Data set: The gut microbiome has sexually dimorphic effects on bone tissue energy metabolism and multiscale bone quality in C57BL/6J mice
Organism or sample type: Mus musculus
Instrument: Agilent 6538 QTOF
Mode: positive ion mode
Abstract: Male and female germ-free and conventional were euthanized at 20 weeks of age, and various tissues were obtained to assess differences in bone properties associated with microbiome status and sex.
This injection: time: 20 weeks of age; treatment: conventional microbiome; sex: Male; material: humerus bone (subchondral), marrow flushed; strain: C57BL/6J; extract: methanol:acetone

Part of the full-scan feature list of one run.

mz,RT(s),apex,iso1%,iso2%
103.053,285,5.4e4,13,-
192.121,285,2.6e4,-,-
207.982,285,2.5e4,-,-
229.149,285,2.0e4,-,-
166.083,285,2.0e4,-,-
748.516,285,1.4e4,-,-
107.045,285,1.3e4,-,-
114.062,285,1.3e4,-,-
165.050,286,2.3e4,-,-
332.198,286,1.7e4,-,-
226.037,286,1.5e4,-,-
136.074,288,5.6e4,-,-
792.543,288,4.4e4,48,17
123.042,288,2.9e4,-,-
814.527,288,2.5e4,55,25
830.495,288,2.3e4,41,-
242.012,288,1.5e4,-,-
790.527,288,1.5e4,-,-
119.048,288,1.4e4,-,-
764.510,289,2.4e4,48,28
793.542,289,1.9e4,40,-
786.494,289,1.6e4,45,-
102.127,290,3.4e5,8,-
176.159,290,1.2e5,10,-
348.007,290,1.5e4,-,-
392.199,292,2.3e4,-,-
805.411,293,5.3e4,36,20
414.195,293,3.7e4,43,-
422.189,294,5.1e4,40,-
112.895,294,3.1e4,-,-
122.095,296,2.1e5,-,-
122.923,296,4.7e4,-,-
274.870,296,2.1e4,-,-
114.891,296,1.5e4,-,-
104.104,300,3.3e6,5,-
102.088,300,7.5e4,-,-
139.121,300,3.5e4,-,-
206.170,300,2.8e4,-,-
250.196,300,2.7e4,-,-
204.118,300,1.9e4,-,-
141.134,300,1.5e4,-,-
162.109,301,3.2e5,8,-
192.010,301,9.0e4,-,-
188.065,301,7.4e4,-,-
120.097,301,6.5e4,-,-
207.982,301,6.4e4,-,-
200.064,301,4.5e4,-,-
267.107,301,2.6e4,-,-
103.036,301,2.6e4,-,-
146.056,301,2.0e4,-,-
222.164,301,1.9e4,-,-
192.121,303,1.2e5,-,-
345.061,303,3.0e4,-,-
294.221,303,2.9e4,-,-
231.164,303,2.1e4,-,-
329.087,303,1.6e4,-,-
170.028,304,2.3e5,6,7
176.035,304,5.2e4,-,-
184.089,304,4.1e4,-,-
323.077,304,3.8e4,-,-
454.150,304,2.3e4,-,-
716.283,304,1.4e4,-,-
154.056,305,3.8e5,5,-
136.045,305,2.3e5,-,-
263.143,305,1.8e5,-,-
285.124,305,1.8e5,-,-
114.062,305,1.4e5,10,-
416.193,305,6.9e4,17,-
678.330,305,5.1e4,-,-
825.371,305,5.0e4,33,-
307.108,305,5.0e4,-,-
809.393,305,4.5e4,-,-
438.173,305,3.7e4,-,-
432.166,305,3.6e4,-,-
547.263,305,3.4e4,-,-
115.048,305,3.2e4,-,-
694.301,305,2.8e4,-,-
525.277,305,2.8e4,-,-
264.143,305,2.5e4,-,-
301.097,305,2.3e4,-,-
563.234,305,1.8e4,-,-
700.307,305,1.7e4,-,-
251.132,305,1.5e4,-,-
569.242,305,1.5e4,-,-
120.078,307,8.6e5,8,-
166.083,307,4.7e4,-,-
107.045,307,3.9e4,-,-
332.198,307,3.0e4,-,-
131.046,307,2.0e4,-,-
132.075,308,5.2e6,5,-
103.053,308,1.5e5,-,-
208.112,308,4.6e4,-,-
266.193,308,4.1e4,-,-
849.434,308,3.0e4,43,-
288.174,308,1.9e4,-,-
105.043,308,1.5e4,-,-
203.135,309,8.7e4,13,-
833.464,309,1.5e4,-,-
121.063,309,1.3e4,-,-
428.227,309,1.3e4,-,-
136.074,311,2.3e5,-,-
176.159,311,2.1e5,9,-
123.042,311,1.2e5,-,-
165.050,311,8.7e4,11,-
310.218,311,6.4e4,-,-
119.048,311,5.5e4,-,-
241.152,311,4.7e4,-,-
133.028,311,4.3e4,-,-
118.082,311,3.5e4,-,-
182.075,311,3.3e4,-,-
147.041,311,3.2e4,-,-
354.244,312,6.0e4,-,-
310.169,312,3.9e4,-,-
291.151,312,1.7e4,-,-
213.119,312,1.3e4,-,-
148.038,314,1.7e5,7,-
172.130,314,4.4e4,-,-
204.093,314,3.2e4,-,-
398.270,314,2.8e4,-,-
120.010,314,1.3e4,-,-
192.020,315,3.6e4,-,-
836.529,315,2.9e4,47,-
214.003,315,2.4e4,-,-
143.078,315,1.7e4,-,-
229.976,315,1.6e4,-,-
100.109,316,1.3e5,7,-
102.053,316,1.2e5,-,-
365.293,316,1.1e5,21,-
130.048,316,6.4e4,-,-
148.055,316,6.4e4,-,-
288.068,316,4.6e4,-,-
317.153,316,3.5e4,23,-
485.351,316,2.1e4,-,-
442.295,316,1.9e4,-,-
174.143,316,1.7e4,-,-
310.052,316,1.5e4,-,-
270.060,316,1.3e4,-,-
229.149,318,5.6e5,-,-
230.155,318,6.7e4,-,-
220.090,318,3.8e4,-,-
130.084,318,2.3e4,-,-
142.082,318,2.3e4,-,-
188.069,318,1.7e4,-,-
288.197,319,2.1e4,-,-
126.019,319,1.6e4,-,-
563.251,320,1.8e4,-,-
120.063,320,1.8e4,-,-
547.279,320,1.8e4,-,-
348.007,320,1.5e4,-,-
357.209,322,1.5e5,19,-
122.068,322,9.4e4,9,-
274.185,322,2.0e4,-,-
144.045,323,2.9e4,-,-
458.228,323,2.2e4,36,-
877.485,323,1.8e4,44,-
450.237,324,3.4e4,44,-
116.069,327,5.2e5,7,-
296.044,327,3.4e4,19,46
582.344,327,1.6e4,-,-
138.052,328,7.2e4,8,-
590.285,328,3.3e4,-,-
606.260,328,2.0e4,33,-
124.148,330,2.3e4,-,-
207.010,330,1.8e4,-,-
299.121,330,1.5e4,-,-
357.241,331,2.7e4,-,-
397.250,331,1.9e4,-,-
194.112,333,1.9e4,-,-
464.308,334,1.3e4,-,-
438.289,337,3.0e4,26,-
169.055,337,2.0e4,-,-
385.267,337,1.8e4,27,-
564.242,337,1.4e4,-,-
526.282,338,4.0e5,31,11
130.048,338,1.8e5,8,-
349.059,338,1.3e4,-,-
548.264,339,5.4e4,-,-
191.038,339,4.3e4,-,-
472.247,339,3.2e4,46,-
158.114,341,8.7e4,10,-
502.284,341,4.2e4,31,-
297.176,341,1.5e4,-,-
504.297,341,1.3e4,-,-
144.099,342,1.8e5,8,-
482.314,342,6.9e4,25,-
283.160,342,4.2e4,14,-
480.300,342,3.2e4,25,-
166.079,342,1.8e4,-,-
478.282,345,3.5e4,27,-
132.063,345,1.4e4,-,-
140.066,346,2.2e5,6,-
257.141,346,2.1e5,13,-
156.039,346,5.3e4,-,-
454.283,346,4.2e4,24,-
118.082,348,1.7e6,5,-
627.526,349,1.5e4,44,-
878.557,353,4.2e4,56,-
494.264,353,3.8e4,47,-
880.569,354,2.2e4,48,-
854.560,356,3.8e4,52,-
192.097,357,5.0e4,-,-
790.566,357,3.7e4,54,-
834.589,358,3.0e5,49,20
832.571,358,1.7e5,45,-
138.101,358,7.3e4,-,-
856.574,358,4.2e4,49,26
852.538,358,3.6e4,47,-
830.555,360,3.0e5,50,-
138.097,360,7.6e4,-,-
792.582,360,2.8e4,50,83
820.573,360,2.3e4,56,-
383.161,360,1.5e4,-,-
806.556,361,1.8e6,50,23
828.542,361,2.1e5,50,-
804.542,361,1.3e5,50,-
810.591,361,1.3e5,47,18
844.515,361,4.1e4,51,-
430.742,361,2.1e4,-,-
431.746,361,1.3e4,-,-
782.559,363,5.0e5,46,-
478.320,363,4.8e4,28,-
792.543,363,1.8e4,-,-
159.073,364,4.6e4,-,-
778.526,364,3.5e4,-,-
768.583,364,3.2e4,47,61
124.082,365,1.1e6,-,-
786.592,365,1.7e5,47,-
784.574,365,1.7e5,43,-
780.546,365,8.4e4,50,-
516.277,365,4.6e4,50,-
754.523,367,2.1e4,50,-
772.609,367,1.7e4,-,-
335.165,367,1.4e4,-,-
758.560,368,5.7e5,46,-
760.572,368,4.3e5,41,12
756.540,368,6.5e4,47,-
113.068,368,4.2e4,-,-
754.532,368,2.1e4,-,-
796.513,368,1.3e4,-,-
732.542,369,1.0e5,45,-
744.582,369,4.8e4,-,-
746.596,369,4.6e4,41,-
730.529,369,3.0e4,43,-
734.557,371,1.4e5,45,11
706.534,372,4.2e4,40,-
720.580,372,2.0e4,-,-
125.087,373,9.0e4,-,-
570.272,373,2.3e4,35,-
220.064,373,1.8e4,-,-
123.088,378,1.5e5,-,-
133.928,379,1.9e4,-,-
538.293,380,3.4e4,63,-
230.092,390,3.0e4,-,-
186.100,390,2.9e4,-,-
127.028,390,2.3e4,-,-
560.300,393,3.2e4,59,-
813.673,394,2.8e4,46,26
102.053,394,1.4e4,-,-
100.953,395,4.0e4,-,-
811.661,395,2.0e4,50,-
344.158,399,1.5e5,17,5
300.169,399,5.0e4,19,-
131.927,399,3.0e4,-,-
124.963,399,1.8e4,-,-
366.137,401,2.5e5,19,6
279.072,401,3.5e4,-,-
382.113,401,3.3e4,19,12
139.031,401,1.7e4,-,-
205.038,401,1.5e4,-,-
703.569,402,5.0e4,48,13
203.145,402,3.0e4,11,-
242.126,403,4.3e4,-,-
278.074,403,1.4e4,-,-
308.096,405,8.5e4,-,-
286.117,405,4.6e4,15,-
221.030,405,3.2e4,-,-
183.052,405,3.1e4,-,-
582.311,405,2.3e4,63,-
192.054,406,1.5e4,-,-
324.072,406,1.4e4,-,-
276.094,409,1.8e4,-,-
352.126,412,2.6e4,-,-
175.113,414,3.3e4,-,-
658.228,414,1.6e4,-,-
312.630,414,1.5e4,-,-
568.330,416,2.4e6,32,-
590.311,416,5.4e5,33,13
570.346,416,2.7e5,22,8
1135.660,416,7.2e4,66,-
1157.635,416,7.1e4,70,37
606.286,416,7.0e4,33,-
303.643,416,5.0e4,-,-
595.290,416,3.8e4,-,-
311.628,416,3.7e4,38,-
184.070,416,3.7e4,-,-
596.291,416,2.7e4,-,-
240.095,416,2.6e4,-,-
622.249,416,2.6e4,-,-
587.306,416,2.2e4,-,-
302.620,416,2.0e4,-,-
742.439,416,1.5e4,-,-
624.255,416,1.4e4,-,-
544.330,417,4.1e5,32,-
524.361,417,2.7e5,29,-
546.344,417,1.2e5,26,-
566.317,417,9.2e4,34,-
1111.657,417,2.8e4,-,-
362.109,417,2.1e4,-,-
604.326,417,1.3e4,-,-
522.348,418,3.0e5,27,-
1087.657,418,1.3e4,-,-
1085.640,420,1.8e4,61,-
1063.658,420,1.6e4,-,-
560.300,420,1.5e4,-,-
496.331,421,1.4e6,25,5
520.331,421,5.3e5,27,-
542.311,421,1.5e5,32,-
104.104,421,1.3e5,7,-
312.021,421,5.3e4,-,-
1037.642,421,3.4e4,-,-
279.642,421,2.2e4,-,-
1039.657,421,2.2e4,-,-
314.027,421,1.7e4,-,-
518.318,422,4.3e5,27,-
267.642,422,6.3e4,28,-
1013.641,422,5.0e4,54,-
534.291,422,5.0e4,-,-
148.529,422,1.6e4,-,-
596.257,422,1.3e4,-,-
494.319,424,9.9e4,27,-
516.301,424,3.8e4,-,-
482.314,424,1.6e4,-,-
510.383,425,1.4e4,-,-
468.303,427,5.2e4,23,-
508.366,427,5.1e4,26,-
490.283,427,2.2e4,-,-
338.107,427,2.0e4,-,-
530.351,427,1.5e4,-,-
417.216,428,7.4e4,20,-
482.353,429,8.6e4,29,-
154.129,429,4.1e4,11,-
198.121,429,3.3e4,-,-
506.353,429,1.9e4,-,-
220.100,431,8.6e4,13,-
504.336,431,3.4e4,23,-
146.064,431,2.9e4,-,-
236.076,431,1.7e4,-,-
133.036,432,1.5e4,-,-
384.114,435,1.6e4,-,-
138.101,436,2.9e4,-,-
130.084,440,2.8e4,15,-
153.064,440,2.6e4,17,-
241.125,442,1.8e5,-,-
109.073,442,1.3e5,-,-
212.100,442,2.7e4,-,-
242.126,442,2.1e4,-,-
227.111,442,1.6e4,19,-
637.321,442,1.5e4,-,-
168.111,443,3.2e4,-,-
126.101,443,2.9e4,-,-
110.067,446,2.4e5,8,-
170.087,446,5.7e4,10,-
153.060,446,2.7e4,-,-
156.074,447,4.7e4,-,-
147.108,448,1.5e4,-,-
189.154,463,1.9e4,-,-
153.060,473,1.5e4,-,-
109.940,491,8.0e4,-,-
532.170,492,1.6e4,24,-
101.948,496,4.8e4,-,-
122.961,497,7.6e4,-,-
124.082,552,2.6e5,-,-
104.104,555,3.1e5,5,-
258.107,555,1.4e5,9,2
280.084,555,1.1e5,-,-
537.188,555,4.2e4,22,-
221.015,555,2.7e4,-,-
184.070,555,2.3e4,-,-
118.919,555,2.3e4,-,-
111.510,555,1.4e4,-,-
138.101,568,2.1e4,-,-
136.927,575,1.4e4,-,-
124.082,602,2.2e5,-,-
138.097,606,1.8e4,-,-
138.097,621,1.8e4,12,-
138.101,625,1.5e4,-,-
124.086,649,1.9e5,-,-
124.086,709,1.5e5,-,-
124.082,722,1.5e5,-,-
124.086,770,1.2e5,-,-
124.086,818,1.1e5,-,-
124.082,838,9.9e4,-,-
124.082,895,8.0e4,-,-
124.082,910,8.0e4,-,-
124.086,984,5.9e4,-,-
124.082,992,5.7e4,-,-
124.086,999,5.3e4,-,-
106.001,1041,6.8e4,-,-
124.082,1072,2.8e4,-,-
124.082,1097,2.5e4,-,-
